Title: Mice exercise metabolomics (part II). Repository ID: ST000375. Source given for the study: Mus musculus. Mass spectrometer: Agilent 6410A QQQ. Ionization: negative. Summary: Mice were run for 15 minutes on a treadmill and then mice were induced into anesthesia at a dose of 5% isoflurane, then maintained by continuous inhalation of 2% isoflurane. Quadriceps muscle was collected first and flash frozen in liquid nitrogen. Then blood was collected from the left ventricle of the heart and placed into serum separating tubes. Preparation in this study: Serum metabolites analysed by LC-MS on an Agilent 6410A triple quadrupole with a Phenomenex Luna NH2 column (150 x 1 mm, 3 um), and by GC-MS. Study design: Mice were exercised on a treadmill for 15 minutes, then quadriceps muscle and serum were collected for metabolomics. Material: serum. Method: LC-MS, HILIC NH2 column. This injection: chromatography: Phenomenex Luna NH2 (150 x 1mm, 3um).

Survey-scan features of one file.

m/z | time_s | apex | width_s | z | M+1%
253.016 | 2030 | 7.7e2 | 10 | - | -
209.072 | 2031 | 1.1e3 | 8 | - | -
146.028 | 2031 | 8.4e2 | 68 | - | -
211.933 | 2031 | 7.7e2 | 33 | - | -
173.961 | 2033 | 1.1e3 | 27 | - | -
314.908 | 2033 | 1.0e3 | 71 | - | -
177.044 | 2034 | 1.3e3 | 27 | - | -
265.152 | 2034 | 9.3e2 | 31 | - | -
234.925 | 2035 | 1.5e3 | 69 | - | -
271.088 | 2035 | 1.2e3 | 29 | - | -
211.066 | 2035 | 9.6e2 | 52 | - | -
326.030 | 2037 | 1.2e3 | 43 | - | -
256.240 | 2038 | 1.6e3 | 29 | - | -
326.034 | 2038 | 1.2e3 | 18 | - | -
330.083 | 2039 | 1.1e3 | 32 | - | -
356.995 | 2039 | 8.4e2 | 15 | - | -
196.905 | 2039 | 7.9e2 | 30 | - | -
271.086 | 2040 | 1.1e3 | 10 | - | -
212.931 | 2040 | 7.8e2 | 22 | - | -
327.023 | 2041 | 9.5e2 | 5 | - | -
257.928 | 2041 | 8.2e2 | 44 | - | -
250.981 | 2042 | 8.0e2 | 22 | - | -
177.047 | 2046 | 1.6e3 | 15 | - | -
331.103 | 2046 | 1.1e3 | 47 | - | -
276.051 | 2047 | 1.1e3 | 30 | - | -
253.019 | 2047 | 8.7e2 | 20 | - | -
288.067 | 2048 | 1.0e3 | 11 | - | -
271.088 | 2049 | 1.2e3 | 17 | - | -
329.096 | 2050 | 1.1e3 | 50 | - | -
174.958 | 2050 | 9.4e2 | 29 | - | -
275.108 | 2050 | 8.3e2 | 23 | - | -
271.161 | 2050 | 7.8e2 | 26 | - | -
263.057 | 2051 | 2.0e3 | 39 | - | -
162.842 | 2051 | 1.0e3 | 49 | - | -
316.067 | 2051 | 1.0e3 | 50 | - | -
144.069 | 2051 | 7.9e2 | 27 | - | -
225.081 | 2051 | 7.8e2 | 20 | - | -
248.046 | 2053 | 2.4e3 | 69 | - | -
233.928 | 2053 | 1.7e3 | 25 | - | -
241.219 | 2053 | 8.7e2 | 34 | - | -
262.067 | 2054 | 9.0e2 | 16 | - | -
286.103 | 2055 | 7.8e2 | 11 | - | -
214.918 | 2055 | 7.7e2 | 21 | - | -
271.158 | 2056 | 9.8e2 | 17 | - | -
250.986 | 2058 | 8.7e2 | 9 | - | -
292.891 | 2058 | 7.8e2 | 8 | - | -
209.069 | 2059 | 1.3e3 | 32 | - | -
130.995 | 2060 | 9.9e2 | 25 | - | -
230.990 | 2061 | 1.2e3 | 48 | - | -
327.020 | 2061 | 9.9e2 | 13 | - | -
271.089 | 2062 | 9.9e2 | 13 | - | -
380.980 | 2063 | 8.8e2 | 34 | - | -
255.825 | 2064 | 8.7e2 | 34 | - | -
212.935 | 2064 | 8.6e2 | 30 | - | -
257.926 | 2064 | 7.9e2 | 18 | - | -
364.891 | 2065 | 8.3e2 | 17 | - | -
180.994 | 2066 | 1.0e3 | 13 | - | -
330.081 | 2066 | 9.2e2 | 4 | - | -
284.273 | 2066 | 7.8e2 | 10 | - | -
173.960 | 2067 | 9.9e2 | 42 | - | -
336.901 | 2068 | 1.5e3 | 74 | 1 | 22
171.141 | 2069 | 2.2e3 | 60 | - | -
234.009 | 2069 | 8.3e2 | 11 | - | -
276.055 | 2069 | 8.1e2 | 5 | - | -
209.073 | 2070 | 1.2e3 | 7 | - | -
211.936 | 2070 | 7.8e2 | 33 | - | -
194.910 | 2071 | 1.8e3 | 20 | - | -
326.034 | 2071 | 1.1e3 | 5 | - | -
209.939 | 2072 | 1.5e3 | 6 | - | -
253.022 | 2072 | 8.4e2 | 9 | - | -
794.951 | 2073 | 8.7e2 | 65 | - | -
284.271 | 2074 | 8.6e2 | 8 | - | -
330.086 | 2074 | 8.6e2 | 5 | - | -
330.974 | 2074 | 7.7e2 | 15 | - | -
286.106 | 2076 | 9.5e2 | 58 | - | -
347.090 | 2076 | 8.3e2 | 12 | - | -
276.050 | 2077 | 8.3e2 | 15 | - | -
262.069 | 2077 | 8.3e2 | 11 | - | -
280.984 | 2078 | 8.2e2 | 6 | - | -
225.080 | 2078 | 7.8e2 | 11 | - | -
230.987 | 2079 | 1.0e3 | 17 | - | -
284.269 | 2079 | 1.0e3 | 15 | - | -
329.099 | 2081 | 1.2e3 | 32 | - | -
365.033 | 2082 | 8.6e2 | 45 | - | -
250.042 | 2085 | 1.1e3 | 15 | - | -
356.997 | 2085 | 8.2e2 | 52 | - | -
225.083 | 2087 | 8.4e2 | 8 | - | -
331.100 | 2087 | 8.0e2 | 24 | - | -
232.998 | 2089 | 9.9e2 | 13 | - | -
262.063 | 2089 | 7.7e2 | 19 | - | -
251.038 | 2091 | 9.8e2 | 18 | - | -
